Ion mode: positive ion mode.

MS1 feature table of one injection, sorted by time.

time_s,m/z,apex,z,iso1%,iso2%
1141,161.984,1.3e1,-,-,-
1141,155.981,5.1e0,-,-,-
1142,128.960,2.2e1,-,-,-
1142,544.661,3.0e0,-,-,-
1143,481.763,5.1e0,-,-,-
1144,293.842,8.1e0,-,-,-
1144,146.070,4.1e0,-,-,-
1145,182.977,2.7e1,-,-,-
1145,343.830,1.1e1,-,-,-
1145,108.967,8.1e0,-,-,-
1145,439.782,6.1e0,-,-,-
1145,183.977,5.2e0,-,-,-
1145,107.958,3.1e0,-,-,-
1149,297.097,2.8e1,-,-,-
1149,130.977,1.4e1,-,-,-
1149,128.040,9.4e0,-,-,-
1151,140.958,1.5e1,-,-,-
1151,302.870,1.1e1,-,-,-
1151,454.775,5.1e0,-,-,-
1152,102.974,5.1e0,-,-,-
1153,250.878,1.0e1,-,-,-
1153,108.972,8.7e0,-,-,-
1154,306.899,1.0e1,-,-,-
1154,526.696,5.1e0,-,-,-
1157,137.971,2.0e1,-,-,-
1157,153.137,4.1e0,-,-,-
1158,135.954,2.1e1,-,-,-
1159,291.850,9.1e0,-,-,-
1159,124.965,6.1e0,-,-,-
1159,331.862,4.1e0,-,-,-
1160,149.960,1.0e1,-,-,-
1161,281.071,2.1e1,-,-,-
1161,297.875,5.1e0,-,-,-
1163,117.966,1.2e1,-,-,-
1163,126.975,1.0e1,-,-,-
1164,147.962,2.4e1,-,-,-
1164,117.942,2.3e1,-,-,-
1165,161.985,1.2e1,-,-,-
1165,112.959,5.4e0,-,-,-
